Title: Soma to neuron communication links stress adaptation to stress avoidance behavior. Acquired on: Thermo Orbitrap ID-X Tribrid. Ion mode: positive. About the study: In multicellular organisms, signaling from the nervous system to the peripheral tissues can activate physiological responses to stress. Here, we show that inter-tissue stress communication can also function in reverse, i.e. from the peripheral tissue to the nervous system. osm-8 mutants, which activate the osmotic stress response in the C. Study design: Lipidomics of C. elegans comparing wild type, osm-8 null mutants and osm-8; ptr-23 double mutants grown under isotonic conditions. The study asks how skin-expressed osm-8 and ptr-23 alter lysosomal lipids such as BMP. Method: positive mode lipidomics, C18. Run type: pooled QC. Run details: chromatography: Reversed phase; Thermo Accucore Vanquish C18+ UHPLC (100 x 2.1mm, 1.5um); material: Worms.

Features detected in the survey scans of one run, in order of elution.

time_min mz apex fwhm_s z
13.48 294.1912 1.7e5 34 -
13.48 450.3063 1.6e5 29 -
13.48 504.3168 1.4e5 26 -
13.50 346.2225 5.3e5 50 1
13.50 406.2436 5.2e5 46 1
13.50 390.2487 4.3e5 38 1
13.50 420.2593 4.1e5 55 1
13.50 376.2330 4.0e5 53 1
13.50 334.2225 3.4e5 47 -
13.50 392.2645 3.0e5 30 -
13.50 388.2695 2.8e5 30 1
13.50 352.2331 2.7e5 29 -
13.50 360.2382 2.7e5 41 -
13.50 360.2018 2.1e5 56 -
13.50 418.2800 2.0e5 53 -
13.50 1034.7980 1.7e5 9 1
13.50 806.5675 1.5e5 11 1
13.50 438.2697 1.5e5 40 -
13.53 784.5854 9.1e5 9 1
13.53 362.2174 7.3e5 58 -
13.53 364.2331 4.7e5 35 1
13.53 404.2643 4.0e5 49 -
13.53 832.5827 3.0e5 11 1
13.53 302.1962 2.7e5 59 -
13.53 632.5250 2.5e5 14 1
13.53 478.3010 1.9e5 49 -
13.53 330.2276 1.8e5 41 -
13.53 700.5277 1.7e5 12 -
13.53 460.2905 1.7e5 55 -
13.53 378.2487 1.6e5 40 -
13.53 318.2276 1.5e5 37 -
13.53 466.3010 1.5e5 30 -
13.53 522.3274 1.4e5 27 -
13.56 436.3422 8.9e5 38 1
13.56 738.5435 3.8e5 9 1
13.56 778.5357 2.0e5 9 1
13.56 658.5203 1.6e5 8 -
13.56 868.6538 1.6e5 11 1
13.56 490.3376 1.5e5 27 -
13.58 746.5698 5.4e5 14 1
13.61 818.6386 2.5e5 8 1
13.61 870.5987 1.9e5 9 1
13.61 817.6434 1.6e5 9 -
13.63 794.5685 6.2e5 11 1
13.63 830.6379 3.5e5 9 1
13.63 790.5358 3.0e5 11 1
13.63 821.6032 2.8e5 9 -
13.63 873.7054 2.8e5 9 1
13.63 783.5705 1.9e5 11 -
13.63 859.6896 1.8e5 8 -
13.63 570.5459 1.7e5 8 -
13.63 682.5404 1.4e5 8 1
13.66 834.5982 1.3e6 9 1
13.66 870.6691 7.1e5 12 1
13.66 658.5405 7.0e5 8 1
13.66 778.5958 5.3e5 9 1
13.66 669.3343 4.9e5 9 1
13.66 478.3891 2.3e5 32 -
13.66 899.7209 1.8e5 8 -
13.68 550.6286 6.1e5 11 1
13.68 808.6203 5.0e5 8 1
13.68 649.4804 4.4e5 8 1
13.68 672.5565 3.6e5 8 1
13.68 568.5301 1.6e5 8 -
13.68 824.5623 1.4e5 6 -
13.71 764.5589 4.9e5 9 1
13.71 911.7213 1.7e5 12 1
13.73 846.5979 1.8e6 9 1
13.73 728.5590 9.1e5 9 1
13.73 776.5588 3.0e5 9 1
13.76 882.6692 1.7e6 9 1
13.76 824.6673 2.2e5 11 1
13.76 824.5755 2.1e5 8 -
13.76 620.5249 1.6e5 11 -
13.78 772.5253 6.7e5 9 1
13.78 692.5226 5.3e5 9 1
13.81 770.6056 5.5e5 11 1
13.81 941.6801 2.1e5 9 1
13.83 1468.0741 4.8e5 8 1
13.86 1494.0888 3.3e5 6 1
13.88 269.1387 1.4e5 108 -
13.91 1436.0691 3.2e5 12 1
13.91 806.6378 3.2e5 9 1
13.94 1462.0848 1.3e6 9 1
13.94 1488.1001 1.1e6 8 1
13.94 1492.1317 7.4e5 9 1
13.94 766.5357 5.6e5 12 1
13.94 774.5634 2.2e5 9 1
13.96 745.6218 1.5e6 11 1
13.96 740.5202 2.9e5 15 1
13.96 836.6163 2.0e5 11 1
13.99 796.5824 1.3e6 12 1
13.99 794.6057 4.3e5 9 1
13.99 729.4250 4.0e5 15 1
13.99 702.5427 2.1e5 12 1
14.04 483.4772 4.7e5 8 1
14.09 798.0931 2.3e5 6 -
14.09 873.7058 2.1e5 8 1
14.11 786.5523 4.8e5 8 1
14.16 810.6008 8.0e5 6 1
